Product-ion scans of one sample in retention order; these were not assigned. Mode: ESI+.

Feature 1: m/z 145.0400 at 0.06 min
84.9598 / 52
97.0077 / 7
102.9703 / 13
120.9809 / 6
121.9662 / 12
122.0193 / 100

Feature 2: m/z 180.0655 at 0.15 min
70.9422 / 10
81.0700 / 5
84.9596 / 7
88.9525 / 7
111.9684 / 100
129.9791 / 55
138.0559 / 5
139.9633 / 10
139.9823 / 25
140.0472 / 8
151.0582 / 9
155.9746 / 6
157.9742 / 25
157.9929 / 7
162.0554 / 9
165.0423 / 40
174.9848 / 11
180.0654 / 51

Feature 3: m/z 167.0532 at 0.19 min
84.9598 / 100
95.0491 / 4
102.9703 / 27
110.0602 / 5
116.9663 / 3
120.9809 / 15
142.9672 / 4
143.9969 / 6
167.0537 / 12

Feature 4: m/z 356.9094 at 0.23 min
90.9766 / 100
220.0668 / 4
220.0861 / 3
220.9349 / 60
288.9211 / 17

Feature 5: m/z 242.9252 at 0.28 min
57.0006 / 4
62.9822 / 5
80.9480 / 100
82.9450 / 56
122.9388 / 5
125.0210 / 6
129.0654 / 8
129.1018 / 19
132.9870 / 23
138.9070 / 7
184.0949 / 7
184.9796 / 7
197.0257 / 7
203.0526 / 76

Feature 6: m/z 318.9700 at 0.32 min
80.9480 / 91
82.9453 / 4
138.9065 / 22
203.0526 / 100
204.0564 / 3

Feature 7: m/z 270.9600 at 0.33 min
80.9481 / 100
212.9995 / 13
214.0070 / 4
234.9814 / 20

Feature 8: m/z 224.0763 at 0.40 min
104.9926 / 6
113.9637 / 5
116.9663 / 26
142.9819 / 63
144.9610 / 12
144.9974 / 15
155.9749 / 31
156.9979 / 7
171.0134 / 56
172.9928 / 13
173.0291 / 11
177.9566 / 13
197.0293 / 6
199.0445 / 73
200.0458 / 6
200.9719 / 19
201.0239 / 12
201.0602 / 100

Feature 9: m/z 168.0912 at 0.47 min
84.9598 / 20
102.9703 / 6
104.0576 / 4
120.0809 / 24
121.0843 / 100
122.0877 / 9
132.0525 / 3
142.9820 / 3

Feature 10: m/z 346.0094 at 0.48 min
70.0653 / 5
75.9805 / 3
85.0281 / 4
112.0998 / 26
113.8796 / 4
119.9165 / 3
141.0184 / 4
152.0708 / 100
153.0741 / 18
168.8611 / 3
170.0769 / 4
172.7982 / 4
210.0506 / 8
255.0821 / 4
302.0184 / 5

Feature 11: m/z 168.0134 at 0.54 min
84.9599 / 100
102.9703 / 23
104.0575 / 3
116.9662 / 13
120.0809 / 17
120.9809 / 12
121.0843 / 85
122.0878 / 5
139.9821 / 4
142.9819 / 29
143.9966 / 6
144.9975 / 16
168.0133 / 4

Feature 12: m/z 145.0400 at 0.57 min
56.9653 / 3
84.9598 / 71
97.0076 / 9
100.1122 / 12
102.9704 / 18
120.9809 / 11
121.9660 / 4
122.0193 / 100

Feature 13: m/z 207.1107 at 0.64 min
84.9598 / 60
121.0836 / 6
125.9862 / 8
128.0109 / 6
143.9978 / 13
147.0634 / 12
149.0600 / 9
155.9781 / 8
165.1137 / 9
166.0504 / 44
184.9549 / 7
184.9693 / 52
187.9771 / 7
189.0746 / 11
207.1104 / 100

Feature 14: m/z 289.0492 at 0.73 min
57.0674 / 4
63.9215 / 4
84.9601 / 7
90.9768 / 20
174.0239 / 4
192.0339 / 8
217.0659 / 24
226.7611 / 5
233.0601 / 6
235.0748 / 10
260.0430 / 5
261.0544 / 100
269.0467 / 4
272.0551 / 5
279.0649 / 37
279.7672 / 4

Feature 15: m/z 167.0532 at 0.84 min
84.9599 / 100
95.0493 / 4
102.9703 / 25
110.0602 / 4
116.9663 / 4
120.0809 / 4
120.9809 / 14
139.9823 / 3
143.9967 / 6
167.0535 / 13

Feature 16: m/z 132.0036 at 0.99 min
71.9295 / 6
72.9374 / 100
86.0965 / 35
88.0044 / 6
88.0230 / 5
89.0020 / 3
89.9400 / 5
90.9032 / 10
90.9478 / 47
97.0078 / 10
98.0072 / 3
99.0033 / 30
107.9505 / 7
108.9584 / 13
113.9638 / 61
122.0193 / 64
125.9612 / 10

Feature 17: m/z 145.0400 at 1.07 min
84.9599 / 69
97.0077 / 8
102.9704 / 19
120.9809 / 10
121.9663 / 5
122.0193 / 100

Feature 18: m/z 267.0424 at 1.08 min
113.9638 / 100
131.9745 / 50
172.0054 / 6

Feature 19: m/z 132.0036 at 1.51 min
71.9296 / 8
72.9374 / 100
86.0965 / 21
88.0043 / 5
88.0233 / 6
89.0022 / 3
89.9399 / 5
90.9032 / 7
90.9477 / 50
97.0079 / 12
98.0075 / 4
99.0033 / 38
107.9505 / 9
108.9584 / 14
113.9638 / 65
122.0193 / 80
125.9608 / 12

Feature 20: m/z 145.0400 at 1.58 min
84.9599 / 64
97.0077 / 8
102.9704 / 17
120.9809 / 8
121.9663 / 5
122.0193 / 100

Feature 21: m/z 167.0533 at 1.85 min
84.9599 / 100
95.0493 / 3
102.9703 / 28
110.0599 / 4
120.9809 / 15
143.9969 / 7
167.0537 / 10

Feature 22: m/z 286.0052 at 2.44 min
74.0318 / 4
98.0349 / 5
163.0074 / 7
181.0172 / 29
183.0334 / 6
199.0278 / 100
217.0387 / 10
244.9789 / 10
262.9894 / 41
280.9998 / 53

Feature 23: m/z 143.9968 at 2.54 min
56.9653 / 8
70.0129 / 5
79.0181 / 47
84.9598 / 100
85.0398 / 5
88.0232 / 35
97.0078 / 4
102.9703 / 28
120.0238 / 7
120.9808 / 14
121.9662 / 18
122.0193 / 37

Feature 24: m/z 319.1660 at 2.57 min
73.3167 / 5
73.7698 / 5
85.0285 / 31
105.7320 / 6
109.8127 / 6
130.0652 / 15
319.1661 / 100

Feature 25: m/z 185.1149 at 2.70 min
84.9598 / 100
102.9704 / 26
115.9636 / 7
116.9722 / 11
117.9797 / 10
120.9810 / 14
132.9669 / 6
134.0123 / 4
143.9969 / 24
162.0077 / 22
163.0028 / 4
185.1151 / 78

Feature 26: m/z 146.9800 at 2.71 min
64.9276 / 17
84.0446 / 3
84.0811 / 4
84.9599 / 14
87.0191 / 11
88.9527 / 10
97.0077 / 14
104.0454 / 22
105.9539 / 5
120.0443 / 4
122.0195 / 20
123.0226 / 4
123.9645 / 100
124.0150 / 83
142.0260 / 11
146.9807 / 3

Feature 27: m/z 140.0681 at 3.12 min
56.9653 / 81
74.0967 / 63
97.9912 / 5
98.9843 / 5
114.0889 / 5
116.0022 / 3
116.9652 / 16
116.9723 / 7
122.0602 / 3
140.0683 / 100

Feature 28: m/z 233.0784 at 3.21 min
70.8826 / 4
84.9599 / 12
91.9280 / 12
118.0866 / 6
133.8236 / 5
210.9504 / 9
233.0788 / 100

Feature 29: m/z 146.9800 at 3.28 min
56.9653 / 4
61.0401 / 4
64.9276 / 18
84.9600 / 9
87.0191 / 12
97.0079 / 4
104.0456 / 24
105.9542 / 10
122.0198 / 9
123.0229 / 5
123.9645 / 100
124.0151 / 67
142.0257 / 12
146.9817 / 4

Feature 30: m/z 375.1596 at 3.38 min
148.0505 / 27
148.0873 / 7
176.0820 / 100
177.0855 / 20
375.1592 / 24

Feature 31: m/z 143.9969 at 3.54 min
56.9653 / 10
70.0129 / 12
79.0181 / 100
84.9599 / 33
85.0397 / 4
88.0233 / 73
97.0285 / 4
102.9704 / 9
120.9809 / 5
121.9662 / 12
122.0194 / 19

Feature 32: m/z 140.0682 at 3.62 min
56.9653 / 100
74.0967 / 68
97.9917 / 5
98.9841 / 4
113.9636 / 3
114.0890 / 4
116.0021 / 4
116.9650 / 10
116.9722 / 7
140.0684 / 99

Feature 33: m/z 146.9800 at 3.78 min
60.0450 / 6
61.0402 / 6
64.9276 / 17
84.9598 / 11
87.0191 / 12
102.9704 / 3
104.0454 / 19
105.9538 / 12
122.0193 / 9
123.9645 / 100
124.0151 / 53
130.0247 / 6
142.0258 / 8
146.9805 / 3

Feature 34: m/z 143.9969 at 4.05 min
56.9653 / 8
70.0129 / 13
79.0181 / 100
84.9598 / 20
85.0398 / 4
88.0233 / 66
97.0285 / 4
102.9703 / 5
121.9662 / 12
122.0193 / 12

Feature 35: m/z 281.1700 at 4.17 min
79.0830 / 3
104.8589 / 3
171.0630 / 44
281.1722 / 100

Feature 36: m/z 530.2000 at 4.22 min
56.9655 / 4
154.9320 / 7
172.9430 / 39
190.9534 / 38
195.9587 / 21
213.9693 / 22
327.1630 / 6
345.1754 / 9
363.1849 / 6
407.1198 / 11
425.1306 / 32
426.1318 / 5
443.1413 / 100
444.1449 / 11

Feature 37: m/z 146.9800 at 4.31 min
61.0401 / 7
64.9276 / 19
84.9600 / 6
87.0192 / 12
104.0456 / 24
105.9539 / 8
122.0193 / 6
123.9645 / 100
124.0151 / 44
130.0249 / 6
142.0258 / 7

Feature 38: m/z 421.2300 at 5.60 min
122.9554 / 4
137.1473 / 4
146.9817 / 50
203.0446 / 5
221.0560 / 8
321.1442 / 34
421.2328 / 100

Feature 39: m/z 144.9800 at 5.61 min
62.9295 / 18
81.0145 / 10
84.9598 / 6
85.0398 / 9
90.0197 / 8
103.9556 / 7
104.0455 / 5
121.9662 / 100
122.0193 / 16
144.9822 / 5

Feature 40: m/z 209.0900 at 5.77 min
84.9599 / 100
85.9633 / 3
102.9704 / 25
117.9594 / 12
120.9812 / 11
125.9865 / 12
135.9704 / 6
143.9970 / 31
150.0663 / 51
168.0765 / 12

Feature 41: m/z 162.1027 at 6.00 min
84.9598 / 6
105.0338 / 5
109.0044 / 5
113.9639 / 5
116.9661 / 9
119.9579 / 5
139.9825 / 23
140.0293 / 5
162.1026 / 100

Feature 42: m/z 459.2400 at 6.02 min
80.0040 / 9
259.0582 / 15
371.1841 / 100
372.1864 / 11

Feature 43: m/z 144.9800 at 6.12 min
62.9295 / 19
81.0144 / 8
84.9599 / 4
85.0398 / 12
90.0196 / 7
103.9556 / 9
104.0455 / 6
121.9662 / 100
122.0193 / 8
144.9822 / 7

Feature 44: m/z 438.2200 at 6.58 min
55.9349 / 30
72.9376 / 32
89.9401 / 7
90.9478 / 41
113.9638 / 61
128.9634 / 8
131.9745 / 15
131.9867 / 13
141.9589 / 82
142.9433 / 8
151.9765 / 9
159.9694 / 100
191.0014 / 7
232.9900 / 8
266.1703 / 8
310.1597 / 35
333.1761 / 11
351.1867 / 8

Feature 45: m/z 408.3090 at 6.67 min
81.0188 / 100
94.0265 / 38
108.0421 / 8
122.0577 / 7
136.0734 / 13
150.0891 / 12
164.1048 / 16
178.1204 / 13
184.0737 / 3
192.1365 / 10
206.1523 / 8
221.1754 / 14
236.1625 / 7
248.1630 / 5
250.1778 / 58
251.1810 / 5
266.1723 / 19

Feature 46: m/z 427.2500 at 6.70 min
50.0544 / 5
81.0388 / 5
91.9274 / 8
93.8897 / 5
189.0153 / 12
301.1404 / 29
315.1211 / 9
427.2458 / 100

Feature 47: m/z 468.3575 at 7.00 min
53.9989 / 4
80.9719 / 5
89.0393 / 6
113.1306 / 4
184.0717 / 5
186.0653 / 11
269.8816 / 5
405.7330 / 5
468.3574 / 100

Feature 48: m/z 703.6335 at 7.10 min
86.0966 / 12
125.0000 / 6
184.0736 / 100
185.0771 / 20
186.0780 / 5

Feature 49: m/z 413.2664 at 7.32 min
81.0700 / 1
86.0964 / 2
91.9294 / 1
93.0698 / 1
171.0054 / 7
184.0734 / 6
189.0161 / 7
198.9682 / 3
216.9776 / 1
264.2690 / 2
301.1407 / 20
302.1439 / 2
362.2610 / 4
362.7626 / 4
371.2652 / 6
371.7675 / 5
381.2719 / 1
413.2667 / 100

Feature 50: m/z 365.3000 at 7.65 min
55.0548 / 4
57.0704 / 5
69.0703 / 4
86.0966 / 16
95.0855 / 3
97.1012 / 3
125.0000 / 9
184.0735 / 100
185.0771 / 5
262.2529 / 31
263.2575 / 4
264.2686 / 19

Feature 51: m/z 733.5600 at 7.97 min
86.0966 / 12
125.0000 / 5
184.0735 / 100
185.0771 / 14
186.0781 / 3

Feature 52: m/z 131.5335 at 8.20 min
87.0042 / 24
88.0044 / 100
89.0020 / 24
97.0096 / 73
98.0073 / 16
100.0144 / 3
106.0149 / 4
111.0203 / 5
113.9638 / 9
115.9642 / 29
116.9724 / 5
117.9596 / 6

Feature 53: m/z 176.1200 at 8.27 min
70.0381 / 3
91.9303 / 4
93.9712 / 3
134.0716 / 5
135.0923 / 5
148.1787 / 3
154.0337 / 3
158.0715 / 4
164.9034 / 3
176.1186 / 100

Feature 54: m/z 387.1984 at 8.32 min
54.0115 / 7
89.0600 / 10
93.8820 / 6
196.7630 / 8
341.1956 / 10
387.1998 / 100

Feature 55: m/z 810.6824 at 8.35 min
60.0812 / 3
86.0966 / 14
125.0001 / 6
184.0735 / 100
185.0772 / 16
186.0774 / 4
264.2684 / 16

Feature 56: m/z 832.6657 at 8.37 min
86.0965 / 30
91.9265 / 3
125.0000 / 6
146.9819 / 31
184.0735 / 100
648.5060 / 4

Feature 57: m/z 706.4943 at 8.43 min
57.0704 / 3
86.0966 / 5
184.0735 / 100
185.0764 / 3
327.0781 / 3
383.1406 / 16
413.6792 / 4
439.2033 / 20
450.9637 / 4
495.2664 / 48
496.2710 / 4
531.2357 / 3
545.6539 / 4
551.3295 / 23
575.4788 / 3
607.3898 / 20
615.5353 / 4
663.4581 / 4

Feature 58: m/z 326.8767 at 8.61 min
51.9040 / 4
51.9812 / 5
89.0600 / 12
90.9768 / 100
120.9142 / 5
123.0416 / 6
148.0093 / 7
151.0254 / 6
166.1950 / 7

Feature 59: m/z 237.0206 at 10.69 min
87.9771 / 70
105.0037 / 100
148.0095 / 48
152.0069 / 44
169.0332 / 43
191.0155 / 12

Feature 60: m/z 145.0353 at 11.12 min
62.9295 / 6
84.9598 / 63
97.0076 / 8
102.9703 / 16
103.9556 / 4
120.9809 / 10
121.9662 / 31
122.0193 / 100

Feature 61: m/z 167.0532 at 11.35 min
84.9599 / 100
102.9704 / 24
120.9809 / 15
124.0871 / 4
125.9862 / 3
142.9671 / 11
143.9971 / 7
167.0536 / 9

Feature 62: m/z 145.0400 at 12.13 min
84.9599 / 70
97.0078 / 9
102.9703 / 18
120.9809 / 10
121.9663 / 8
122.0194 / 100

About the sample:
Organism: Homo sapiens
MS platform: Q Exactive
Preparation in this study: DDA LC-MS/MS on Q Exactive; plasma (NIST SRM 1950) alone or spiked with PEG or swab extract.
Material: plasma (NIST SRM 1950)
Treatment: unspiked
Method: DDA, Q Exactive
Study: KendrickMassFilter EvaluationDataset PUBLIC
